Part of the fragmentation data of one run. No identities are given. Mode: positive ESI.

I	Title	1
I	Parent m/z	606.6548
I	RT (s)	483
M/Z       I
268.268   5
296.338   5
323.326   13
324.332   9
352.399   8
353.388   5
433.308   4
590.639   7
604.649   9
606.651   100

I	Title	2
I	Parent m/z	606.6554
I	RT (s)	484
M/Z       I
110.105   5
125.133   5
266.149   5
267.267   11
296.331   10
323.332   8
340.418   5
349.252   5
352.388   6
606.654   100

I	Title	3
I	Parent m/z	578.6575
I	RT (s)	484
M/Z       I
95.086    7
267.274   7
268.297   6
270.320   6
295.297   5
296.336   6
324.355   8
326.379   8
576.638   7
578.655   100

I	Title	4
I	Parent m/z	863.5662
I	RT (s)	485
M/Z       I
146.980   17
262.049   8
603.537   100
604.532   18
605.531   13
625.522   26
626.519   10
749.512   17
808.581   24
809.583   18

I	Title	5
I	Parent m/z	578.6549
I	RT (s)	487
M/Z       I
256.295   5
267.272   14
295.305   7
299.311   5
325.364   9
352.387   7
420.015   5
562.639   7
576.647   10
578.657   100

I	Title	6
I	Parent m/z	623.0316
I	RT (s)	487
M/Z       I
393.968   25
413.974   17
415.970   16
455.986   21
475.990   24
477.987   35
540.005   100
558.014   32
620.703   16
623.031   85

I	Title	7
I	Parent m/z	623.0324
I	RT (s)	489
M/Z       I
393.970   24
413.976   14
415.972   17
455.987   22
475.993   23
477.987   40
540.006   100
558.016   32
620.705   23
623.031   86

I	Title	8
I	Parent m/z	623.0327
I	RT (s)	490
M/Z       I
331.955   13
393.970   25
415.976   15
455.987   23
475.993   24
477.990   39
540.006   100
558.021   34
620.708   21
623.033   95

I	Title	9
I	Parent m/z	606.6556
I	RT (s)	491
M/Z       I
109.099   7
267.270   9
282.313   8
296.326   8
323.325   8
324.333   6
352.391   10
591.661   5
604.677   5
606.653   100

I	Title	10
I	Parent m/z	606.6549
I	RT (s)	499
M/Z       I
117.095   6
122.071   4
294.316   5
296.337   9
323.324   7
324.354   7
352.394   5
590.653   4
604.708   5
606.657   100

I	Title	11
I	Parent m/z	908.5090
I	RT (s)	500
M/Z       I
102.090   6
184.073   8
283.020   11
303.984   13
305.980   100
306.984   17
307.981   5
774.536   4
808.580   5
908.513   15

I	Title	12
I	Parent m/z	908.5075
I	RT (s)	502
M/Z       I
104.106   4
184.076   4
283.024   4
286.994   4
303.986   9
305.981   100
306.979   18
603.532   4
774.541   4
908.508   12

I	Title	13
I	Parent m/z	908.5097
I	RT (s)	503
M/Z       I
121.101   3
283.016   6
303.985   6
305.980   100
306.979   19
307.974   8
592.669   4
629.548   3
774.545   5
908.522   21

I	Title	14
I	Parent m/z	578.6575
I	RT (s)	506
M/Z       I
256.296   4
267.265   5
295.305   9
324.368   4
325.364   4
340.394   4
352.387   6
353.387   4
576.645   14
578.656   100

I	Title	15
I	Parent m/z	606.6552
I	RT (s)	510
M/Z       I
214.020   3
267.266   17
284.330   8
296.330   10
323.325   12
352.392   14
353.398   3
590.657   7
604.668   4
606.653   100

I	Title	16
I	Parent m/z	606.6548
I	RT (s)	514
M/Z       I
267.270   6
268.270   6
284.333   3
296.335   5
299.304   4
323.325   6
352.397   3
604.629   5
604.663   5
606.655   100

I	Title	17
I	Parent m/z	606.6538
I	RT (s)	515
M/Z       I
95.088    4
267.264   21
296.327   7
323.333   7
340.384   5
352.350   4
353.399   4
590.671   6
604.668   5
606.656   100

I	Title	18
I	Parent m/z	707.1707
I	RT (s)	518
M/Z       I
223.060   19
224.064   18
299.075   10
300.062   16
355.058   11
356.071   8
357.063   19
361.029   9
495.280   9
707.171   100

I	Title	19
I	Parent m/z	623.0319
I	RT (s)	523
M/Z       I
393.971   27
413.974   18
415.971   15
455.986   25
475.995   29
477.990   43
540.005   100
558.017   37
620.707   44
623.032   93

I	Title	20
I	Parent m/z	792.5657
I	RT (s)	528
M/Z       I
184.073   100
185.075   31
186.077   17
265.251   13
267.266   8
341.305   6
352.287   10
605.550   65
606.549   44
790.530   9

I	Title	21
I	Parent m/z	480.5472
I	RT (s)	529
M/Z       I
99.038    7
109.101   6
132.078   5
228.281   5
255.130   6
283.814   5
328.354   24
329.360   6
339.292   6
480.547   100

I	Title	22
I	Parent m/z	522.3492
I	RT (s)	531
M/Z       I
253.040   33
254.042   32
268.296   59
270.316   93
282.285   33
296.330   100
328.356   33
356.388   31
366.166   37
520.602   27

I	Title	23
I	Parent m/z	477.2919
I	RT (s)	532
M/Z       I
147.116   9
252.971   4
253.041   100
254.045   12
271.054   11
309.102   63
327.112   4
365.167   18
366.173   6
474.050   4

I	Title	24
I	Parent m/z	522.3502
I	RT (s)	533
M/Z       I
184.072   52
190.901   47
226.949   48
268.297   76
270.316   50
271.314   76
296.332   75
328.358   100
356.396   42
520.575   95

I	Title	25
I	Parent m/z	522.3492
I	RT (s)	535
M/Z       I
268.295   47
270.311   31
271.322   28
282.315   53
296.326   31
310.942   25
328.359   100
353.406   23
366.160   25
520.580   93

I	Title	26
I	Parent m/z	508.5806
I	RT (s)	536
M/Z       I
200.230   1
254.289   1
256.298   3
257.300   1
284.327   4
338.379   2
356.388   13
357.391   3
506.565   1
508.579   100

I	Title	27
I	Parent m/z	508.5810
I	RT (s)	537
M/Z       I
256.300   3
257.302   1
284.330   2
338.371   1
339.380   1
340.398   1
356.386   14
357.394   2
506.566   1
508.580   100

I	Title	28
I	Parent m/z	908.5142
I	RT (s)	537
M/Z       I
107.086   4
283.018   6
284.020   4
286.985   5
303.977   7
305.931   4
305.979   100
306.983   22
307.973   7
592.677   4

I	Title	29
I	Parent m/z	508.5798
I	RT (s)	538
M/Z       I
201.248   1
256.299   3
257.303   2
284.329   2
338.380   2
356.386   12
357.397   2
443.828   1
506.582   1
508.581   100

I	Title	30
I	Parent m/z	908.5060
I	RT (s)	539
M/Z       I
104.110   7
206.063   4
283.014   11
303.981   7
305.979   100
306.982   23
307.984   10
544.341   3
593.668   4
908.495   15

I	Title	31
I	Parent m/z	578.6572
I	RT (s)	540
M/Z       I
239.239   4
267.268   2
270.319   2
284.335   2
296.328   6
300.324   6
352.371   3
576.514   2
576.647   11
578.659   100

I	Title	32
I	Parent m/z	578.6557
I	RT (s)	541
M/Z       I
268.299   4
296.338   4
300.331   6
324.293   5
324.347   5
326.381   4
562.630   4
563.634   4
576.650   12
578.659   100

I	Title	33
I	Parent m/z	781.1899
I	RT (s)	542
M/Z       I
146.981   37
147.120   6
164.006   7
184.073   100
341.023   7
596.534   13
599.512   8
601.521   9
723.490   11
781.186   25

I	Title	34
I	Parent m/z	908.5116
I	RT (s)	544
M/Z       I
197.009   4
283.026   10
286.985   7
304.002   4
305.982   100
306.982   20
308.991   4
627.244   4
807.598   4
908.503   19

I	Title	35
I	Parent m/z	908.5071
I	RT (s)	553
M/Z       I
123.082   7
213.168   7
283.017   8
303.986   6
305.980   100
306.985   26
307.978   13
475.126   8
743.459   8
908.507   32

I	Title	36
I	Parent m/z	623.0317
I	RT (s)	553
M/Z       I
331.953   13
393.970   23
413.976   17
455.984   22
475.992   26
477.987   38
540.007   100
558.015   34
620.707   67
623.032   86

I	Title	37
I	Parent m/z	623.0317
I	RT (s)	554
M/Z       I
331.953   15
393.971   23
413.974   16
455.989   17
475.992   22
477.988   40
540.006   100
558.016   32
620.707   83
623.031   81

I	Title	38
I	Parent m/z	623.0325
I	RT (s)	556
M/Z       I
393.968   29
413.974   18
415.970   15
455.988   22
475.992   24
477.989   42
540.005   100
558.015   38
620.706   74
623.033   79

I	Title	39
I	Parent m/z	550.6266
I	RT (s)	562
M/Z       I
267.266   12
282.311   4
296.329   34
297.332   4
300.322   7
356.387   18
357.382   5
534.598   8
548.617   7
550.625   100

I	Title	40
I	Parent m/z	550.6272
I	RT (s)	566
M/Z       I
267.265   12
268.267   5
296.329   46
297.331   8
300.322   10
338.381   5
356.386   14
534.600   7
548.615   9
550.626   100

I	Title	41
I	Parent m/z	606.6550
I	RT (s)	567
M/Z       I
267.270   17
284.336   6
296.332   13
323.334   12
324.333   4
338.386   4
352.393   10
356.383   5
604.673   9
606.656   100

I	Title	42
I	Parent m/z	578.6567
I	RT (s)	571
M/Z       I
239.235   4
270.314   5
295.304   5
296.331   4
300.329   10
324.363   4
326.375   3
562.623   4
576.648   6
578.658   100

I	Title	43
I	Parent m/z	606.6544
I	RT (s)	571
M/Z       I
267.266   12
270.310   4
284.335   5
296.331   8
297.333   5
323.327   13
352.393   9
591.651   4
604.683   4
606.653   100

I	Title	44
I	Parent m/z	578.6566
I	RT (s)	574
M/Z       I
268.299   6
270.277   3
270.316   9
295.302   3
300.324   17
301.333   4
326.380   5
562.618   4
576.641   9
578.656   100

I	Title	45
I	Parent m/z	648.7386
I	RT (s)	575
M/Z       I
282.311   4
324.363   3
328.356   4
341.402   3
370.361   2
509.564   2
592.675   6
644.626   2
646.725   12
648.735   100

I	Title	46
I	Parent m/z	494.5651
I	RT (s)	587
M/Z       I
271.319   6
274.802   8
311.813   7
336.800   8
338.378   20
356.381   9
404.810   9
408.458   6
437.193   7
494.561   100

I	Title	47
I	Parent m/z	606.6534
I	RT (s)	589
M/Z       I
267.272   5
282.314   7
296.332   17
323.328   11
328.354   8
338.381   4
352.389   8
590.666   5
604.678   7
606.656   100

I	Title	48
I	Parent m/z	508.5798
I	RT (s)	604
M/Z       I
256.302   3
272.294   5
284.332   2
338.377   5
339.376   2
340.385   3
356.389   14
357.399   1
506.561   2
508.580   100

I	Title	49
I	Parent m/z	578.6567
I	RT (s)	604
M/Z       I
267.272   3
268.298   3
270.313   3
282.314   6
296.331   7
300.326   16
324.362   4
326.374   4
576.623   3
578.659   100

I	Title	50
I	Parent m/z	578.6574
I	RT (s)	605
M/Z       I
256.261   4
270.313   6
284.294   4
296.334   5
300.324   14
301.336   5
324.359   7
352.401   6
576.649   11
578.658   100

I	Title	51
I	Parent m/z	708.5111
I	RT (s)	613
M/Z       I
439.201   19
495.267   80
496.269   22
551.327   100
552.331   33
607.391   79
608.397   29
609.401   8
663.453   44
664.459   17

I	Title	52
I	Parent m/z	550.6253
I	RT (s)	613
M/Z       I
267.267   22
282.316   6
284.330   5
296.328   44
297.336   12
300.319   6
356.385   41
534.602   7
548.608   5
550.625   100

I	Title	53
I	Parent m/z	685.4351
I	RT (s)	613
M/Z       I
685.436   100

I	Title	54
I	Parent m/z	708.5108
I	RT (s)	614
M/Z       I
439.202   16
495.265   86
496.267   27
551.327   100
552.333   34
607.390   84
608.393   34
609.400   9
663.454   44
664.456   19

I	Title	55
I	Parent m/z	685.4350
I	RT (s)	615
M/Z       I
685.435   100

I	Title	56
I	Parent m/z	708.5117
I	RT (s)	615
M/Z       I
439.201   23
495.265   97
496.268   32
551.327   100
552.335   28
607.392   70
608.393   31
609.400   7
663.453   36
664.458   17

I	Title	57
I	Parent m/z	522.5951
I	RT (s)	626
M/Z       I
268.295   19
270.322   5
272.295   8
282.298   6
296.330   18
297.332   7
328.355   17
356.390   5
520.586   8
522.594   100

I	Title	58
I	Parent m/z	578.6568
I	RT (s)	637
M/Z       I
267.265   5
268.299   5
269.311   3
282.315   4
296.324   5
300.326   20
326.379   5
352.397   4
576.641   9
578.656   100

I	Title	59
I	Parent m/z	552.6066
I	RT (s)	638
M/Z       I
267.266   10
282.308   7
296.330   68
297.337   17
300.326   8
356.387   36
357.390   10
534.603   9
550.626   100
552.603   69

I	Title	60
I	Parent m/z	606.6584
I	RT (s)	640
M/Z       I
267.271   6
282.317   9
296.333   13
323.327   9
328.356   13
340.390   5
352.388   9
356.386   11
604.674   5
606.657   100

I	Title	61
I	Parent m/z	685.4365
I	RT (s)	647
M/Z       I
188.085   5
235.108   6
397.156   5
536.604   5
682.546   5
683.595   5
685.431   100

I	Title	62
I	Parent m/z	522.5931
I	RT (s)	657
M/Z       I
123.088   4
268.295   12
270.317   9
272.292   3
296.329   9
300.324   6
328.353   12
356.385   7
520.284   3
522.594   100

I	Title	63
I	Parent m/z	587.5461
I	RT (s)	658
M/Z       I
106.971   16
199.153   22
211.038   16
326.368   16
331.175   13
340.388   15
378.404   13
499.391   14
585.525   22
587.543   100

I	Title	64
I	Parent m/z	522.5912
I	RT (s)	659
M/Z       I
95.086    3
268.303   6
270.309   7
296.329   15
300.332   4
328.355   5
329.360   3
481.275   3
520.591   4
522.596   100

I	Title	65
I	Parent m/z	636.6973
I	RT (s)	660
M/Z       I
272.298   38
284.328   9
300.322   18
312.353   9
326.350   9
356.386   100
357.393   30
633.463   9
634.698   57
636.703   39

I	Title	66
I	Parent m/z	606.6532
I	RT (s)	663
M/Z       I
267.264   12
282.317   7
296.329   18
323.327   7
328.356   10
329.362   7
352.397   9
356.390   8
604.673   7
606.656   100

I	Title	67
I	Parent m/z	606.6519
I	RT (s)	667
M/Z       I
267.267   8
282.310   8
296.331   11
323.330   10
328.357   11
340.391   5
352.397   16
356.385   5
604.639   8
606.654   100

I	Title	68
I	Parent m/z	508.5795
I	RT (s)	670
M/Z       I
256.301   3
272.294   13
284.335   3
285.332   1
300.321   2
340.395   1
356.388   7
357.392   1
506.565   1
508.580   100

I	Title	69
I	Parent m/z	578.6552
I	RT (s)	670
M/Z       I
267.262   3
270.311   4
284.325   5
300.325   29
301.332   4
324.354   4
326.372   4
352.387   4
576.641   11
578.656   100

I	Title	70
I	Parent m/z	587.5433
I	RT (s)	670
M/Z       I
111.118   13
284.352   14
296.338   15
301.111   12
340.389   16
458.183   12
584.649   12
585.614   16
585.853   13
587.550   100

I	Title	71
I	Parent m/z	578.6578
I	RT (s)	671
M/Z       I
268.296   5
270.314   4
282.312   4
296.325   5
300.324   20
301.328   3
324.357   5
326.384   4
576.644   6
578.657   100

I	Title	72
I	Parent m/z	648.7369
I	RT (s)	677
M/Z       I
293.291   3
310.343   3
338.373   3
340.399   4
520.604   2
522.607   2
592.681   2
628.643   2
646.701   6
648.734   100

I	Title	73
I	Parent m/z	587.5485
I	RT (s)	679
M/Z       I
98.093    8
226.967   7
245.076   6
321.149   6
336.320   7
386.109   6
455.291   6
584.629   8
585.596   9
587.549   100

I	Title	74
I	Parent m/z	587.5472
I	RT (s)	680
M/Z       I
111.093   7
235.146   6
252.069   6
284.320   7
527.223   6
584.644   5
585.344   7
587.546   100

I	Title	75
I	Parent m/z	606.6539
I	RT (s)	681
M/Z       I
267.266   9
296.330   6
323.330   8
328.355   10
341.389   4
352.390   12
356.387   7
604.646   5
604.674   6
606.656   100

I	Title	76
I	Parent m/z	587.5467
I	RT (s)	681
M/Z       I
150.104   3
196.994   4
224.042   3
296.338   6
587.547   100

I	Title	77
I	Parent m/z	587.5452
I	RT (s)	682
M/Z       I
158.963   2
231.091   2
319.046   2
453.191   2
454.928   2
519.370   2
527.242   2
584.590   2
585.609   2
587.548   100

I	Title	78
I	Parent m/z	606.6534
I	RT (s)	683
M/Z       I
267.268   7
282.311   5
296.328   8
300.323   5
323.329   15
328.351   6
352.392   12
590.654   9
604.674   6
606.654   100

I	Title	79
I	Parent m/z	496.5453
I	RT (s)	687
M/Z       I
282.314   6
300.324   100
301.329   22
494.566   14

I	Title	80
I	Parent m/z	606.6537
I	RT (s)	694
M/Z       I
267.266   8
296.331   10
298.310   7
300.325   5
328.358   13
352.388   9
354.370   7
590.665   7
604.661   5
606.655   100

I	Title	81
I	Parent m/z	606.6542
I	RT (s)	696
M/Z       I
267.269   12
282.309   7
296.329   14
323.327   12
328.353   9
340.390   4
352.392   11
520.586   4
590.664   6
606.656   100

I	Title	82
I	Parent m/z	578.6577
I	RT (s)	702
M/Z       I
268.299   5
270.315   7
296.331   6
300.327   34
301.325   4
324.362   4
338.372   5
352.398   5
576.652   7
578.659   100

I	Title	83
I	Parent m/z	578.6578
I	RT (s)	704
M/Z       I
268.295   7
270.315   3
282.316   3
296.325   3
300.324   33
301.329   10
324.364   8
352.388   8
576.644   14
578.657   100

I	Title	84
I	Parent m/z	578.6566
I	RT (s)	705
M/Z       I
270.322   4
296.329   5
300.324   30
301.330   6
323.331   4
324.363   10
326.375   4
356.384   4
576.646   7
578.657   100

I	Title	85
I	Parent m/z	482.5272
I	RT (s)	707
M/Z       I
310.348   10
328.355   100
329.359   32
338.372   4
356.387   11
357.390   6

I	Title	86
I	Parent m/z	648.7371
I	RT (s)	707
M/Z       I
112.119   3
156.178   2
184.167   2
267.048   2
313.373   3
328.354   4
340.396   8
564.643   2
646.726   12
648.735   100

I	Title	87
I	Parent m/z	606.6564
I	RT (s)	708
M/Z       I
267.266   7
282.310   6
284.333   6
296.333   9
328.352   7
352.390   5
354.372   6
356.386   5
604.686   8
606.655   100

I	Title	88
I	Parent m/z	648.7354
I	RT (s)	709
M/Z       I
282.326   4
284.310   4
328.360   5
336.033   3
338.389   3
356.384   3
363.208   3
436.433   3
646.726   6
648.734   100

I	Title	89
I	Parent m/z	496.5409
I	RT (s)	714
M/Z       I
158.958   5
226.947   8
254.281   15
282.312   13
284.327   6
300.324   100
301.327   22
338.377   6
363.788   6
494.564   53

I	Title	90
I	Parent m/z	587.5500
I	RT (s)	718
M/Z       I
185.893   6
246.249   6
258.126   7
294.314   6
296.330   7
321.207   6
333.098   7
336.348   6
472.421   6
587.548   100

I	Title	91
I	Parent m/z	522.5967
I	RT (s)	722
M/Z       I
184.892   4
268.301   7
270.316   7
282.316   5
296.328   12
328.356   15
329.358   6
356.382   5
370.408   7
522.594   100

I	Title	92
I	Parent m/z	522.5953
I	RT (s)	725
M/Z       I
182.895   2
268.295   4
270.314   3
282.315   3
296.323   4
328.358   8
356.388   6
357.402   2
520.581   3
522.594   100

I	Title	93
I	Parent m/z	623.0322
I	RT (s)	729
M/Z       I
393.973   20
413.973   16
455.990   17
475.997   21
477.990   31
540.006   88
541.014   12
558.015   34
620.708   63
623.032   100

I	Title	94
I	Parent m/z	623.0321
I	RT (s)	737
M/Z       I
331.952   14
351.960   15
393.973   20
413.975   21
455.986   20
475.995   22
477.987   44
540.006   100
558.015   34
623.031   98

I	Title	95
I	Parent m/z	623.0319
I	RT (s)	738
M/Z       I
393.969   26
413.974   17
415.967   12
455.985   19
475.991   19
477.989   37
540.006   100
541.010   11
558.014   27
623.032   85

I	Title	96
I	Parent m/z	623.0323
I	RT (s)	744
M/Z       I
331.953   8
393.970   18
413.976   12
415.970   14
455.987   19
475.993   19
477.990   34
540.006   80
558.014   29
623.033   100

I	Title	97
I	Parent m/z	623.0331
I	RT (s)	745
M/Z       I
331.952   12
393.970   20
413.977   14
415.974   13
455.989   20
475.995   21
477.990   38
540.006   90
558.016   35
623.032   100

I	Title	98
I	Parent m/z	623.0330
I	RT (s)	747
M/Z       I
331.953   11
393.970   18
413.975   15
415.973   14
455.988   18
475.994   22
477.989   40
540.006   100
558.017   28
623.032   93

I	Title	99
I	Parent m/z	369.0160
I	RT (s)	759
M/Z       I
124.083   100
138.987   78
260.860   72
270.980   85
282.879   75
310.889   84
318.023   80
331.969   75
339.212   79
355.957   69

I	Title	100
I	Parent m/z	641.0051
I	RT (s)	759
M/Z       I
266.901   11
286.147   10
425.803   13
465.109   10
582.029   11
602.020   100
603.020   23
617.978   11
622.026   14
637.969   11

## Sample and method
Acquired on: maXis
Sample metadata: run type: standard; method: C18 reverse phase, ESI positive, maXis Q-TOF
Dataset: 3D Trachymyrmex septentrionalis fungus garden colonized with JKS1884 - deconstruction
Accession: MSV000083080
